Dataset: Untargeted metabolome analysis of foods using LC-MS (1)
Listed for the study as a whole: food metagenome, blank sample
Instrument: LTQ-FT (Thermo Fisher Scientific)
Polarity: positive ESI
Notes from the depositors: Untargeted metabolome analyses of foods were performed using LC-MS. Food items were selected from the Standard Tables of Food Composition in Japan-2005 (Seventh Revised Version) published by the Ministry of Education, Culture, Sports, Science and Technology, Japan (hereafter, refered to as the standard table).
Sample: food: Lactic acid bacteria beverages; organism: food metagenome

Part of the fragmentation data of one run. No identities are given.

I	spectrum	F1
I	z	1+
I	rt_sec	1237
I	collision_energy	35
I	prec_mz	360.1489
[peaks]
1) 342.917 [100]
2) 324.903 [97]
3) 342.089 [22]
4) 324.281 [19]
5) 288.872 [15]
6) 180.057 [10]
7) 306.768 [7]
8) 162.828 [4]
9) 206.040 [3]
10) 288.137 [3]
END

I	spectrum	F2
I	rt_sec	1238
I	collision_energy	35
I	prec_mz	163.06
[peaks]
1) 144.907 [100]
2) 116.878 [89]
3) 134.907 [24]
4) 126.873 [15]
5) 96.979 [8]
6) 114.900 [8]
7) 84.882 [4]
8) 107.046 [3]
END

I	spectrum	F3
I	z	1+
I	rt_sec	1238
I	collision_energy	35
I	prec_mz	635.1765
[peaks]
1) 329.236 [100]
2) 563.197 [21]
3) 527.107 [21]
4) 577.075 [15]
5) 611.834 [9]
6) 614.948 [8]
7) 459.220 [5]
8) 473.255 [5]
9) 447.280 [5]
END

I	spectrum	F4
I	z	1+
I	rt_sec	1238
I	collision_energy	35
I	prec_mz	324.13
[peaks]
1) 268.165 [100]
2) 306.171 [3]
3) 212.184 [2]
END

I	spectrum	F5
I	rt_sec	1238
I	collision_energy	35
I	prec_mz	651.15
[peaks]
1) 568.371 [100]
2) 633.459 [56]
3) 488.548 [55]
4) 332.816 [53]
5) 359.166 [53]
6) 518.947 [48]
7) 415.211 [47]
8) 489.491 [45]
9) 500.424 [31]
10) 471.170 [27]
END

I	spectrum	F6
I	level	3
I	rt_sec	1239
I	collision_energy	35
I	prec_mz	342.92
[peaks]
1) 265.388 [100]
2) 324.413 [90]
END

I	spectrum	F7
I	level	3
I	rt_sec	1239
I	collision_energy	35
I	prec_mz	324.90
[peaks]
1) 288.527 [100]
2) 163.117 [97]
3) 271.182 [46]
4) 235.379 [25]
5) 179.080 [20]
6) 145.037 [15]
END

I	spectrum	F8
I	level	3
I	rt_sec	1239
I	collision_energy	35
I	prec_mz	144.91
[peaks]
1) 126.881 [100]
2) 98.934 [38]
3) 84.914 [30]
4) 108.790 [12]
5) 115.035 [10]
6) 116.833 [8]
7) 70.713 [7]
8) 86.964 [5]
END

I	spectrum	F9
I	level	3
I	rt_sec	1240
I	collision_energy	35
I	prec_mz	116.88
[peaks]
1) 98.951 [100]
2) 68.938 [29]
3) 70.855 [25]
END

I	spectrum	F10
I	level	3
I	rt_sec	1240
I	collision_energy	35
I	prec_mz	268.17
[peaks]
1) 212.085 [100]
2) 252.109 [7]
END

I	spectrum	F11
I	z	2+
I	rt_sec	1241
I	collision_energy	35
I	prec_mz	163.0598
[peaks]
1) 144.916 [100]
2) 116.957 [63]
3) 134.938 [25]
4) 126.977 [11]
5) 114.909 [8]
6) 96.887 [7]
7) 84.955 [5]
8) 102.856 [4]
9) 98.898 [3]
10) 107.024 [2]
END

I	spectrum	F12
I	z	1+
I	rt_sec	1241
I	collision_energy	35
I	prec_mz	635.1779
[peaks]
1) 329.231 [100]
2) 617.365 [61]
3) 473.145 [22]
4) 463.652 [17]
5) 626.511 [11]
6) 575.941 [10]
7) 512.724 [10]
8) 623.434 [9]
9) 551.145 [9]
10) 493.722 [9]
END

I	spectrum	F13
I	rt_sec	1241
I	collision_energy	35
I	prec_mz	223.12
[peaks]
1) 204.935 [100]
2) 177.023 [62]
3) 162.974 [25]
4) 187.017 [18]
5) 158.935 [8]
6) 194.951 [7]
7) 193.014 [6]
8) 168.988 [6]
9) 207.130 [6]
10) 96.907 [5]
END

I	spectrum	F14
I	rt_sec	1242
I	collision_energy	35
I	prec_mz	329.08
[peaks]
1) 185.057 [100]
2) 166.983 [33]
3) 287.147 [23]
4) 311.254 [21]
5) 257.967 [8]
6) 251.055 [7]
7) 293.116 [5]
8) 283.025 [5]
9) 301.237 [5]
10) 253.218 [3]
END

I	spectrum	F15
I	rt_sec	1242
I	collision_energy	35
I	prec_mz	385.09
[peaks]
1) 367.136 [100]
2) 294.938 [62]
3) 348.947 [43]
4) 325.022 [40]
5) 276.993 [26]
6) 306.982 [11]
7) 259.024 [10]
8) 337.007 [8]
9) 265.018 [5]
10) 331.109 [4]
END

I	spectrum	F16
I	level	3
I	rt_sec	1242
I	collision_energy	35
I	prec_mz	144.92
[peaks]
1) 127.058 [100]
2) 84.771 [47]
3) 116.943 [39]
4) 98.958 [35]
5) 114.856 [27]
6) 81.053 [22]
7) 87.051 [16]
8) 97.018 [11]
9) 57.049 [11]
END

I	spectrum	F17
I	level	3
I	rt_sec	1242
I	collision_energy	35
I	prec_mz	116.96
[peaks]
1) 98.907 [100]
2) 68.907 [22]
3) 70.510 [10]
4) 88.841 [3]
END

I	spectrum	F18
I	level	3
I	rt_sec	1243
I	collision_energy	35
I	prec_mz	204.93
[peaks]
1) 177.020 [100]
2) 162.990 [38]
3) 187.014 [16]
4) 149.106 [13]
5) 168.770 [12]
6) 108.959 [10]
7) 120.956 [8]
8) 159.026 [7]
9) 126.670 [7]
10) 185.047 [6]
END

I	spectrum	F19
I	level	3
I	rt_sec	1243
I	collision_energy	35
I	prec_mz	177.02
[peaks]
1) 158.970 [100]
2) 148.999 [58]
3) 109.045 [6]
END

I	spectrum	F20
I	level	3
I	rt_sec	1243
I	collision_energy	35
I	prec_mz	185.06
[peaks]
1) 85.394 [100]
END

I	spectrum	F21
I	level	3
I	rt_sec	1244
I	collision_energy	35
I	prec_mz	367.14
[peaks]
1) 349.148 [100]
2) 336.965 [35]
3) 331.073 [23]
4) 306.993 [15]
5) 277.042 [14]
6) 318.939 [13]
7) 300.826 [12]
8) 313.090 [7]
9) 339.088 [4]
10) 265.023 [3]
END

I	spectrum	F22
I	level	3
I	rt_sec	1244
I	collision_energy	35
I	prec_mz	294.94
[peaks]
1) 276.845 [100]
2) 286.421 [24]
3) 258.871 [18]
4) 265.082 [16]
5) 186.732 [8]
6) 272.226 [7]
END

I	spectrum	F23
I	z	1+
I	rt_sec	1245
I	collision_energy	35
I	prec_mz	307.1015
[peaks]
1) 145.002 [100]
2) 288.962 [46]
3) 127.040 [25]
4) 271.056 [19]
5) 261.161 [10]
6) 277.033 [6]
7) 278.886 [5]
8) 246.960 [5]
9) 239.141 [4]
10) 180.060 [4]
END

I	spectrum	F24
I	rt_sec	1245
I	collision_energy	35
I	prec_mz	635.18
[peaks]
1) 329.231 [100]
2) 527.245 [29]
3) 598.866 [26]
4) 586.166 [24]
5) 617.005 [24]
6) 488.211 [15]
7) 580.187 [14]
8) 470.452 [7]
9) 511.022 [6]
10) 576.381 [4]
END

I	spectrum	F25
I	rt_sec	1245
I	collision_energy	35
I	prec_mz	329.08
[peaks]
1) 185.048 [100]
2) 167.007 [23]
3) 287.169 [20]
4) 311.162 [20]
5) 252.905 [6]
6) 250.949 [4]
7) 268.972 [4]
8) 258.159 [3]
9) 300.933 [3]
10) 174.946 [3]
END

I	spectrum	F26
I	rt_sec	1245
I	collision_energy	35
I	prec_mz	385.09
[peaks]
1) 367.073 [100]
2) 294.964 [47]
3) 348.924 [35]
4) 325.035 [26]
5) 276.918 [22]
6) 258.818 [6]
7) 306.738 [6]
8) 264.826 [5]
9) 337.035 [5]
10) 288.895 [3]
END

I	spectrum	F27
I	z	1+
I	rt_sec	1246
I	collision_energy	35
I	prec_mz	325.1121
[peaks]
1) 269.213 [100]
2) 289.989 [50]
3) 308.067 [47]
4) 268.223 [31]
5) 272.034 [14]
6) 270.274 [10]
7) 259.732 [5]
8) 309.065 [5]
9) 298.329 [4]
10) 235.845 [4]
END

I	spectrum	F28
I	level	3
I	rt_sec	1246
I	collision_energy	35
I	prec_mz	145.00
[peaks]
1) 126.986 [100]
END

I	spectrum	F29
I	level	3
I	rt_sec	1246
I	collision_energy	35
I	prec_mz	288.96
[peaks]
1) 271.166 [100]
2) 259.026 [36]
3) 231.012 [29]
4) 261.368 [28]
5) 260.435 [28]
6) 211.182 [21]
7) 253.311 [19]
8) 229.052 [15]
9) 202.894 [13]
10) 225.056 [12]
END

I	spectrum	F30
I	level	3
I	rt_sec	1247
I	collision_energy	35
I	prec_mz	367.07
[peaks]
1) 349.038 [100]
2) 318.677 [11]
3) 337.136 [9]
4) 277.118 [8]
5) 330.925 [4]
6) 289.153 [3]
END

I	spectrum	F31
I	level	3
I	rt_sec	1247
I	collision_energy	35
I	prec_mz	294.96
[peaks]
1) 277.029 [100]
2) 265.192 [40]
3) 262.846 [12]
4) 213.967 [7]
5) 147.510 [5]
6) 204.669 [3]
END

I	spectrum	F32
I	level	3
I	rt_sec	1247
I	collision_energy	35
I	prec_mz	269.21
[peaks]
1) 213.179 [100]
2) 212.167 [43]
3) 253.150 [6]
4) 184.258 [3]
5) 149.480 [3]
END

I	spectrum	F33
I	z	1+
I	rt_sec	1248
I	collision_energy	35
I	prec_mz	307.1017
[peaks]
1) 289.144 [100]
2) 145.003 [98]
3) 271.006 [31]
4) 127.000 [22]
5) 261.216 [20]
6) 243.107 [10]
7) 181.114 [9]
8) 253.154 [8]
9) 246.988 [7]
10) 163.104 [7]
END

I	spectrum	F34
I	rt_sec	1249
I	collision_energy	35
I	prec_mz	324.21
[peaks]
1) 268.156 [100]
2) 212.064 [3]
3) 306.946 [3]
END

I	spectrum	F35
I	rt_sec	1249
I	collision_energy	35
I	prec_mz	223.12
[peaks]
1) 204.929 [100]
2) 176.968 [52]
3) 186.878 [26]
4) 162.984 [17]
5) 169.004 [10]
6) 159.148 [6]
7) 156.880 [5]
8) 195.090 [5]
9) 180.926 [4]
10) 156.149 [3]
END

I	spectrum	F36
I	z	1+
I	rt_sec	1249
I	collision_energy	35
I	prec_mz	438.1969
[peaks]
1) 306.948 [100]
2) 144.959 [15]
3) 392.040 [6]
4) 127.044 [5]
5) 420.108 [5]
6) 427.216 [4]
7) 425.332 [4]
8) 397.312 [2]
9) 430.152 [2]
END

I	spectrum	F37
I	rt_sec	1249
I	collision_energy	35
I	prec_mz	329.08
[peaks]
1) 185.078 [100]
2) 311.157 [39]
3) 167.065 [28]
4) 287.191 [22]
5) 252.912 [16]
6) 250.813 [14]
7) 269.133 [12]
8) 238.871 [12]
9) 301.202 [9]
10) 293.156 [9]
END

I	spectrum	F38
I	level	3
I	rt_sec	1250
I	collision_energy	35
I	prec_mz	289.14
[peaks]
1) 271.092 [100]
2) 261.081 [54]
3) 253.196 [27]
4) 204.195 [27]
5) 241.236 [25]
6) 259.079 [23]
7) 159.161 [22]
8) 246.932 [19]
9) 235.411 [19]
10) 126.832 [19]
END

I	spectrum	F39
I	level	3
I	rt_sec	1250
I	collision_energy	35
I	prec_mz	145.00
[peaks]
1) 127.019 [100]
END

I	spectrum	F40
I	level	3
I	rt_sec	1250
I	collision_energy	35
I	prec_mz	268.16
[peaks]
1) 212.083 [100]
2) 252.206 [7]
END

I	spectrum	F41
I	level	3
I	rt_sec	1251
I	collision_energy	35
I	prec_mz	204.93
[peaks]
1) 176.992 [100]
2) 186.879 [49]
3) 162.983 [36]
4) 134.905 [27]
5) 168.963 [16]
6) 120.840 [15]
7) 81.084 [13]
8) 159.222 [13]
9) 161.082 [10]
END

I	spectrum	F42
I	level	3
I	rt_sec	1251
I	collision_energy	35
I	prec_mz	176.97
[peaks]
1) 148.905 [100]
2) 158.876 [38]
3) 140.737 [35]
4) 69.036 [32]
5) 121.040 [15]
6) 134.941 [14]
7) 132.912 [6]
END

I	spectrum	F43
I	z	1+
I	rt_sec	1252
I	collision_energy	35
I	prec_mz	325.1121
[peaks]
1) 268.151 [100]
2) 288.834 [40]
3) 269.192 [28]
4) 307.017 [14]
5) 270.962 [10]
6) 258.938 [6]
7) 162.879 [6]
8) 144.954 [3]
9) 212.180 [3]
10) 240.906 [3]
END

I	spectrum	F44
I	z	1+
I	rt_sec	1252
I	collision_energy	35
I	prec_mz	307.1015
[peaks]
1) 289.132 [100]
2) 145.030 [58]
3) 271.075 [28]
4) 261.105 [15]
5) 127.048 [11]
6) 288.272 [11]
7) 278.866 [9]
8) 240.959 [6]
9) 247.012 [6]
10) 252.918 [5]
END

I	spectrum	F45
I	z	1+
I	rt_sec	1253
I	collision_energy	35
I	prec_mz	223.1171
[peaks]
1) 204.925 [100]
2) 177.066 [39]
3) 186.975 [25]
4) 162.909 [22]
5) 159.028 [8]
6) 156.934 [8]
7) 169.020 [7]
8) 195.088 [7]
9) 206.999 [6]
10) 193.055 [5]
END

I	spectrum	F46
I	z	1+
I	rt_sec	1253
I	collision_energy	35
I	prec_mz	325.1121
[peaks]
1) 269.236 [100]
2) 289.865 [39]
3) 308.185 [35]
4) 268.241 [22]
5) 270.123 [15]
6) 272.181 [12]
7) 259.860 [7]
8) 253.926 [7]
9) 163.061 [5]
10) 233.151 [4]
END

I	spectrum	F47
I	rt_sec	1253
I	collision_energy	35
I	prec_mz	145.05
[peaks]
1) 126.881 [100]
2) 98.938 [15]
END

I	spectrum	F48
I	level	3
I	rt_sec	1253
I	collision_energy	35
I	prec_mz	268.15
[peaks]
1) 212.142 [100]
2) 252.177 [9]
END

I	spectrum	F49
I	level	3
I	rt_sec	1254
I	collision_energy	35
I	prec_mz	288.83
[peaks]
1) 271.183 [100]
2) 270.568 [47]
3) 253.278 [33]
4) 211.060 [29]
5) 182.967 [25]
6) 193.187 [22]
7) 227.169 [22]
8) 116.866 [19]
9) 157.179 [19]
10) 169.110 [15]
END

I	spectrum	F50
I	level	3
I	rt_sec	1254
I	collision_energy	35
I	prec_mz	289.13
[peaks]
1) 271.167 [100]
2) 261.091 [50]
3) 253.109 [35]
4) 243.171 [28]
5) 229.014 [17]
6) 204.116 [15]
7) 240.968 [14]
8) 211.004 [14]
9) 258.969 [11]
10) 203.020 [10]
END

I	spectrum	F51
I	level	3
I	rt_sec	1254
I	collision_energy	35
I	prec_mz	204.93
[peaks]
1) 177.143 [100]
2) 187.147 [74]
3) 159.126 [22]
4) 162.967 [18]
5) 120.975 [8]
6) 168.883 [8]
7) 161.056 [7]
8) 127.228 [5]
9) 149.225 [5]
10) 106.575 [5]
END

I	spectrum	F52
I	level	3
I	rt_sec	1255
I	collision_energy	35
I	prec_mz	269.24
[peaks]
1) 213.177 [100]
2) 212.160 [28]
3) 185.313 [3]
4) 253.248 [2]
END

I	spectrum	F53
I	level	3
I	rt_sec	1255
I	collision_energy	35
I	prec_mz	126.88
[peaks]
1) 98.986 [100]
2) 70.811 [3]
END

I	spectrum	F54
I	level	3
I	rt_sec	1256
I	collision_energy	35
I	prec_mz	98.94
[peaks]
1) 70.861 [100]
2) 80.835 [46]
END

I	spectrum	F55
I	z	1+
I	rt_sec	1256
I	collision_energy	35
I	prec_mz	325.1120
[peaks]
1) 268.158 [100]
2) 289.078 [64]
3) 269.173 [38]
4) 307.054 [28]
5) 271.058 [25]
6) 162.878 [14]
7) 259.078 [10]
8) 252.979 [8]
9) 240.885 [7]
10) 144.937 [7]
END

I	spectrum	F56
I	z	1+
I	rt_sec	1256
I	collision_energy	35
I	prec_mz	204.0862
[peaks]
1) 167.938 [100]
2) 186.086 [79]
3) 113.920 [68]
4) 143.961 [68]
5) 156.064 [37]
6) 125.973 [34]
7) 138.032 [26]
8) 145.037 [13]
9) 126.909 [12]
10) 187.100 [8]
END

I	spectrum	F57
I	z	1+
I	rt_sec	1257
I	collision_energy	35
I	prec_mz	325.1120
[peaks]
1) 289.982 [100]
2) 308.115 [49]
3) 269.238 [26]
4) 272.002 [17]
5) 259.799 [10]
6) 254.082 [9]
7) 247.860 [7]
8) 225.788 [7]
9) 288.809 [7]
10) 144.825 [7]
END

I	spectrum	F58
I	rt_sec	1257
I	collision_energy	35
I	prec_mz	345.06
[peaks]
1) 327.179 [100]
2) 326.158 [55]
3) 335.669 [35]
4) 328.005 [35]
5) 314.950 [24]
6) 299.237 [23]
7) 254.837 [17]
8) 285.108 [16]
9) 334.092 [13]
10) 315.903 [10]
END

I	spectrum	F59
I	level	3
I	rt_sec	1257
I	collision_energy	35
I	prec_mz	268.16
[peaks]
1) 212.063 [100]
2) 252.186 [7]
END

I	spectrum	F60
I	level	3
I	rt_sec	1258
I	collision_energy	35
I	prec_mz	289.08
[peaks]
1) 271.095 [100]
2) 253.143 [90]
3) 211.206 [67]
4) 229.100 [28]
5) 177.281 [21]
6) 240.952 [17]
7) 235.121 [17]
8) 172.175 [14]
9) 144.835 [12]
10) 187.248 [12]
END

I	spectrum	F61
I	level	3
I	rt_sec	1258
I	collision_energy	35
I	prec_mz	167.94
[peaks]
1) 109.889 [100]
2) 125.981 [83]
3) 150.054 [38]
4) 137.996 [13]
5) 140.060 [11]
6) 122.007 [9]
7) 126.943 [7]
END

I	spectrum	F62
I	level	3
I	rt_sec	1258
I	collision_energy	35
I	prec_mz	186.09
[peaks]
1) 168.040 [100]
2) 125.952 [39]
3) 143.959 [19]
4) 156.163 [16]
5) 126.958 [13]
6) 150.122 [8]
7) 67.774 [4]
8) 121.789 [2]
END

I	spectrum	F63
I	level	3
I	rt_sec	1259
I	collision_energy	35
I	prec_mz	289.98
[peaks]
1) 211.914 [100]
2) 229.931 [64]
3) 169.980 [63]
4) 194.175 [53]
5) 202.889 [33]
END

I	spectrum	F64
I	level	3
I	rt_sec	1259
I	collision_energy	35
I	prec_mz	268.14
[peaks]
1) 212.093 [100]
2) 252.154 [6]
END

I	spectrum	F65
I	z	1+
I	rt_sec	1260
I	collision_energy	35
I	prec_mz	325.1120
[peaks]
1) 268.138 [100]
2) 288.936 [57]
3) 269.221 [32]
4) 306.988 [22]
5) 271.021 [14]
6) 162.895 [12]
7) 258.990 [12]
8) 288.198 [7]
9) 144.912 [6]
10) 258.238 [5]
END

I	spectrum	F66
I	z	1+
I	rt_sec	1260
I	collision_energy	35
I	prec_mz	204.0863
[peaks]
1) 167.944 [100]
2) 113.930 [68]
3) 143.937 [64]
4) 185.997 [57]
5) 125.950 [44]
6) 137.908 [27]
7) 156.051 [26]
8) 144.959 [15]
9) 95.924 [15]
10) 187.093 [10]
END

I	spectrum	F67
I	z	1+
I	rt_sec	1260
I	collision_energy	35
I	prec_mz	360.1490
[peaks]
1) 324.713 [100]
2) 343.057 [40]
3) 342.327 [15]
4) 306.786 [12]
5) 258.860 [12]
6) 180.087 [11]
7) 198.071 [7]
8) 288.334 [4]
9) 316.186 [4]
10) 289.095 [3]
END

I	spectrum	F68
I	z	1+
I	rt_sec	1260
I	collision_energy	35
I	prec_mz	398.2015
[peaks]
1) 380.256 [100]
2) 195.156 [17]
3) 381.257 [17]
END

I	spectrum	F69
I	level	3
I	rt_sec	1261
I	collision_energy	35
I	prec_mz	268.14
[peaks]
1) 212.062 [100]
2) 252.188 [7]
END

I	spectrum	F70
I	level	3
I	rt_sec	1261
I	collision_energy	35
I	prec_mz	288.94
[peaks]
1) 271.159 [100]
2) 114.924 [57]
3) 259.063 [49]
4) 165.096 [42]
5) 163.232 [38]
6) 203.076 [34]
7) 168.621 [32]
8) 252.874 [26]
9) 153.057 [24]
10) 199.091 [17]
END

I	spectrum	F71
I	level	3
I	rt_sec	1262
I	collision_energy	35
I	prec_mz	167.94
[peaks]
1) 126.005 [100]
2) 109.923 [81]
3) 150.043 [50]
4) 137.975 [23]
5) 126.968 [9]
6) 124.052 [7]
7) 140.061 [2]
END

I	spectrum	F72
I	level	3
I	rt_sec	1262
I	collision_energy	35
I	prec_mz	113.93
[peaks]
1) 95.793 [100]
END

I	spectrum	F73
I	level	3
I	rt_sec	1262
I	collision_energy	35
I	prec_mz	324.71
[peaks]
1) 262.294 [100]
2) 237.273 [61]
3) 296.120 [25]
4) 222.166 [24]
5) 198.144 [19]
6) 289.084 [16]
7) 278.280 [13]
END

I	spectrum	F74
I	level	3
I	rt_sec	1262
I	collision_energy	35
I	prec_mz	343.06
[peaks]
1) 324.904 [100]
2) 220.041 [27]
END

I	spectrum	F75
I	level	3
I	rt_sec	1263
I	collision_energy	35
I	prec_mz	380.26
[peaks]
1) 306.265 [100]
2) 195.148 [65]
3) 362.284 [33]
4) 344.357 [28]
5) 292.194 [15]
6) 290.204 [13]
7) 320.399 [13]
8) 363.382 [10]
9) 332.378 [8]
10) 353.269 [7]
END

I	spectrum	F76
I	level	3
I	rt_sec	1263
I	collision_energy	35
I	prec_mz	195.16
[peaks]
1) 167.125 [100]
2) 98.006 [11]
3) 124.919 [7]
4) 152.643 [5]
5) 178.225 [4]
END

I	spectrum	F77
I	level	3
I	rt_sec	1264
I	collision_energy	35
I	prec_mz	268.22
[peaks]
1) 212.117 [100]
2) 252.159 [8]
END

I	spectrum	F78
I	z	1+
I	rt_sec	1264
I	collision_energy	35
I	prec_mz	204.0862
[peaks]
1) 168.003 [100]
2) 185.983 [66]
3) 143.997 [61]
4) 113.955 [51]
5) 125.991 [50]
6) 137.958 [27]
7) 155.995 [23]
8) 145.020 [14]
9) 187.062 [9]
10) 149.973 [6]
END

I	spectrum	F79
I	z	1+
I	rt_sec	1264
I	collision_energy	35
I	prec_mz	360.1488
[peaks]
1) 325.078 [100]
2) 342.934 [58]
3) 342.314 [43]
4) 324.373 [31]
5) 288.890 [16]
6) 306.853 [5]
7) 179.997 [4]
8) 162.973 [4]
9) 259.037 [4]
10) 285.763 [4]
END

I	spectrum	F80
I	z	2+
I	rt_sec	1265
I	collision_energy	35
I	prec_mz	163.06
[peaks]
1) 144.912 [100]
2) 116.976 [64]
3) 134.877 [23]
4) 126.954 [12]
5) 102.897 [7]
6) 114.850 [7]
7) 96.981 [5]
8) 84.886 [4]
END

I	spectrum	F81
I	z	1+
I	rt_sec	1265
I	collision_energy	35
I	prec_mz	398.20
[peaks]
1) 380.278 [100]
2) 195.064 [17]
3) 381.294 [12]
END

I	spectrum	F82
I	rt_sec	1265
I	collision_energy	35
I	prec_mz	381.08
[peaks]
1) 363.266 [100]
2) 194.986 [73]
3) 307.086 [64]
4) 335.091 [58]
5) 344.905 [54]
6) 291.294 [50]
7) 306.273 [48]
8) 256.851 [46]
9) 356.170 [43]
10) 362.326 [40]
END

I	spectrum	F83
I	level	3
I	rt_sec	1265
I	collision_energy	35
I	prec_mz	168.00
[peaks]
1) 126.012 [100]
2) 109.996 [98]
3) 150.072 [54]
4) 138.040 [29]
5) 127.030 [12]
6) 149.036 [9]
7) 140.183 [6]
8) 98.820 [4]
9) 122.067 [3]
10) 96.053 [2]
END

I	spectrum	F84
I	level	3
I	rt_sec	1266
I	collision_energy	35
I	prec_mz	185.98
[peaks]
1) 168.072 [100]
2) 125.964 [50]
3) 156.032 [17]
4) 144.075 [13]
5) 100.959 [6]
6) 95.991 [6]
END

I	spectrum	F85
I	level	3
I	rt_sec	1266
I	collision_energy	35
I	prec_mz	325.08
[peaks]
1) 288.974 [100]
2) 162.880 [63]
3) 145.003 [51]
4) 108.988 [25]
5) 127.024 [16]
END

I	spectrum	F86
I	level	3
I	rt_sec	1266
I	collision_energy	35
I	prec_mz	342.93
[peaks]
1) 296.070 [100]
2) 323.961 [82]
3) 300.146 [34]
4) 254.185 [14]
END

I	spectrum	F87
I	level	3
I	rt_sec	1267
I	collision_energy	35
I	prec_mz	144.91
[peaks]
1) 126.841 [100]
2) 98.996 [27]
3) 116.837 [16]
4) 96.934 [16]
5) 84.888 [16]
6) 114.947 [10]
END

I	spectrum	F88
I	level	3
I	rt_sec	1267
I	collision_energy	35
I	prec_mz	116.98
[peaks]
1) 98.935 [100]
2) 68.936 [28]
3) 70.726 [9]
4) 73.100 [2]
END

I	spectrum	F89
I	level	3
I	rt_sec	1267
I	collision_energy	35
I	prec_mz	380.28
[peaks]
1) 306.284 [100]
2) 195.009 [52]
3) 344.221 [36]
4) 362.354 [32]
5) 290.158 [26]
6) 320.220 [24]
7) 350.375 [9]
8) 363.348 [9]
9) 353.290 [5]
10) 308.259 [4]
END

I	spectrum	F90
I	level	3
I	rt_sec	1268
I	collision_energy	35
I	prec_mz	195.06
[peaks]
1) 167.038 [100]
2) 124.850 [9]
3) 152.696 [6]
4) 98.142 [4]
END

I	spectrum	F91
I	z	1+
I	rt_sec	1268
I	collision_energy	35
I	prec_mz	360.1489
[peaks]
1) 342.904 [100]
2) 325.040 [99]
3) 324.275 [34]
4) 341.951 [19]
5) 288.932 [17]
6) 306.845 [14]
7) 276.781 [8]
8) 197.986 [5]
9) 180.105 [3]
10) 332.192 [3]
END

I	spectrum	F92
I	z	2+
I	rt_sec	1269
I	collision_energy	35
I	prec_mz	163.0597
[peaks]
1) 144.871 [100]
2) 116.918 [86]
3) 134.946 [29]
4) 126.937 [15]
5) 114.914 [8]
6) 102.789 [7]
7) 96.975 [6]
8) 84.893 [4]
9) 98.848 [3]
10) 106.976 [3]
END

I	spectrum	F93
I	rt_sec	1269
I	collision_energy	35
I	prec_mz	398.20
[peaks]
1) 380.260 [100]
2) 195.154 [12]
3) 381.283 [10]
END

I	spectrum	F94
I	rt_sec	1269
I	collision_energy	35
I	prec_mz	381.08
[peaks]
1) 363.242 [100]
2) 219.030 [61]
3) 320.664 [40]
4) 201.027 [27]
5) 306.093 [23]
6) 169.883 [20]
7) 321.359 [19]
8) 369.677 [18]
9) 350.334 [18]
10) 195.122 [18]
END

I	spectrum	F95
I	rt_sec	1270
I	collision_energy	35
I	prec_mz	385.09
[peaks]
1) 367.075 [100]
2) 294.934 [48]
3) 348.977 [36]
4) 325.065 [30]
5) 277.029 [26]
6) 336.873 [10]
7) 259.101 [6]
8) 307.048 [6]
9) 264.951 [5]
10) 330.987 [4]
END

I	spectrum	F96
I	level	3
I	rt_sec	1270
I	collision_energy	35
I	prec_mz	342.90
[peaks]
1) 314.458 [100]
2) 324.588 [94]
3) 170.869 [64]
4) 323.867 [50]
5) 252.028 [40]
6) 288.744 [39]
7) 232.236 [37]
8) 259.027 [34]
9) 296.042 [27]
10) 214.220 [23]
END

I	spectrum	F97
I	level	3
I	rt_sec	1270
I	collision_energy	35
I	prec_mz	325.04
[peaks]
1) 289.100 [100]
2) 199.203 [19]
3) 271.080 [10]
END

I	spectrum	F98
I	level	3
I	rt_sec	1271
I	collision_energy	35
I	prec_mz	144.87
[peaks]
1) 127.023 [100]
2) 84.970 [35]
3) 98.896 [25]
4) 114.896 [13]
5) 54.668 [5]
6) 96.775 [4]
7) 81.057 [4]
END

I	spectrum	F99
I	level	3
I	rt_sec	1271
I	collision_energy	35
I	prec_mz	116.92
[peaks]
1) 98.997 [100]
2) 68.867 [29]
3) 70.863 [16]
4) 80.974 [6]
5) 72.641 [4]
END

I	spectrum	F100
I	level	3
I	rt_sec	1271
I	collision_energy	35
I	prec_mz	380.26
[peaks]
1) 306.129 [100]
2) 195.154 [74]
3) 344.369 [52]
4) 320.251 [40]
5) 290.358 [28]
6) 362.248 [27]
7) 350.253 [16]
8) 308.347 [12]
9) 292.271 [9]
10) 332.380 [8]
END

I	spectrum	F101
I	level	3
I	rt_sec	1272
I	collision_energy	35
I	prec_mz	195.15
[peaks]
1) 167.068 [100]
2) 97.975 [18]
3) 125.093 [16]
4) 165.106 [3]
5) 153.126 [3]
END

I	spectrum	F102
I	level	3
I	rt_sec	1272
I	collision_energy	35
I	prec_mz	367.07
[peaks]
1) 349.093 [100]
2) 337.095 [21]
3) 318.976 [19]
4) 306.831 [12]
5) 246.846 [8]
6) 301.027 [6]
7) 321.581 [5]
8) 320.208 [3]
9) 276.840 [3]
10) 177.184 [2]
END

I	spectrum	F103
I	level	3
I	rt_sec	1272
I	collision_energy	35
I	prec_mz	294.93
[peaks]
1) 277.072 [100]
2) 265.330 [30]
3) 264.562 [4]
END

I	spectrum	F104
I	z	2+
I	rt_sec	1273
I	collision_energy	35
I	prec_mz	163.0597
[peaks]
1) 144.893 [100]
2) 116.887 [66]
3) 134.870 [23]
4) 126.900 [16]
5) 114.976 [7]
6) 96.860 [7]
7) 102.874 [5]
8) 107.095 [3]
9) 98.852 [3]
END

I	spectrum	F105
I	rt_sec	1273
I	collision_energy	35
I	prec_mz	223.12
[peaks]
1) 205.018 [100]
2) 176.859 [83]
3) 186.918 [27]
4) 162.880 [27]
5) 179.003 [9]
6) 195.135 [9]
7) 181.061 [8]
8) 206.909 [5]
9) 175.127 [4]
10) 192.937 [4]
END

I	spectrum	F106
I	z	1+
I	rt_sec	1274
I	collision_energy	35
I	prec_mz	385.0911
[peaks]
1) 367.017 [100]
2) 294.959 [39]
3) 349.080 [28]
4) 325.053 [28]
5) 277.096 [16]
6) 376.375 [12]
7) 307.010 [10]
8) 336.881 [6]
9) 258.822 [5]
10) 318.958 [3]
END

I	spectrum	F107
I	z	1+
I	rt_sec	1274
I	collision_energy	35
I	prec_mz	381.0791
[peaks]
1) 363.246 [100]
2) 372.277 [53]
3) 362.240 [52]
4) 306.235 [41]
5) 289.346 [41]
6) 373.386 [34]
7) 375.257 [28]
8) 175.061 [21]
9) 252.151 [19]
10) 255.078 [18]
END

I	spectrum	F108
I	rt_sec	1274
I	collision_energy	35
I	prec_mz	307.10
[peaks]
1) 289.015 [100]
2) 271.063 [24]
3) 164.070 [21]
4) 261.047 [16]
5) 217.124 [10]
6) 253.053 [9]
7) 181.150 [8]
8) 229.165 [8]
9) 246.982 [6]
10) 223.135 [6]
END

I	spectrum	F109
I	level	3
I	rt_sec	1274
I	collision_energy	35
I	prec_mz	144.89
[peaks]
1) 126.991 [100]
2) 84.940 [44]
3) 98.925 [43]
4) 114.954 [14]
5) 116.983 [13]
6) 97.085 [6]
7) 87.049 [6]
8) 100.881 [5]
9) 68.857 [5]
10) 102.707 [4]
END

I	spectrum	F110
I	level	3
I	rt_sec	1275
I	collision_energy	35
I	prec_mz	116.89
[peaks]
1) 98.917 [100]
2) 70.823 [20]
3) 69.006 [18]
4) 89.087 [5]
5) 72.651 [3]
END

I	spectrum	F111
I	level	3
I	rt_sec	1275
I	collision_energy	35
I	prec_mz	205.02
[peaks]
1) 177.024 [100]
2) 187.008 [52]
3) 158.973 [38]
4) 160.942 [13]
5) 168.757 [11]
6) 157.132 [11]
7) 147.271 [10]
8) 135.014 [9]
9) 149.118 [8]
10) 104.919 [6]
END

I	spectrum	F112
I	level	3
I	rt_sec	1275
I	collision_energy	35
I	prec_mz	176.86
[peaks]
1) 148.956 [100]
2) 158.926 [42]
3) 134.827 [36]
4) 130.880 [21]
5) 121.078 [20]
6) 133.120 [7]
7) 92.637 [6]
8) 168.678 [5]
END

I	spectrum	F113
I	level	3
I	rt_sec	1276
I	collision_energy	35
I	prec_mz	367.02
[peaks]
1) 349.040 [100]
2) 336.907 [23]
3) 301.215 [18]
4) 331.156 [12]
5) 311.208 [5]
6) 276.986 [5]
7) 310.392 [4]
8) 339.160 [4]
9) 187.054 [3]
10) 317.589 [3]
END

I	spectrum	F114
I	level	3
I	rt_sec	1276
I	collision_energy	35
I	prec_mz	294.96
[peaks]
1) 276.995 [100]
2) 264.836 [22]
3) 234.888 [8]
4) 151.892 [8]
5) 223.142 [4]
END

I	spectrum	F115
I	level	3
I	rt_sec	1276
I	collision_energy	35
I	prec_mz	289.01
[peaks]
1) 271.171 [100]
2) 243.039 [40]
3) 253.065 [33]
4) 227.048 [26]
5) 260.778 [22]
6) 228.975 [21]
7) 247.322 [20]
8) 202.095 [15]
9) 223.162 [12]
10) 235.215 [11]
END

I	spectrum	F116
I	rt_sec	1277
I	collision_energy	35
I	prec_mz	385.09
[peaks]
1) 366.963 [100]
2) 295.025 [47]
3) 348.979 [39]
4) 324.991 [30]
5) 276.978 [23]
6) 376.386 [12]
7) 307.010 [8]
8) 259.045 [7]
9) 337.134 [5]
10) 331.130 [4]
END

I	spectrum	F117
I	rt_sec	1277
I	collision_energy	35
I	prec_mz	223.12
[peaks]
1) 205.004 [100]
2) 176.967 [65]
3) 187.067 [23]
4) 162.995 [23]
5) 194.944 [8]
6) 192.993 [8]
7) 159.036 [7]
8) 207.192 [7]
9) 169.034 [6]
10) 96.864 [5]
END

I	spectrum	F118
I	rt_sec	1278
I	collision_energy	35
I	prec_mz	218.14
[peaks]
1) 159.027 [100]
2) 84.887 [32]
3) 199.910 [11]
4) 170.058 [3]
END
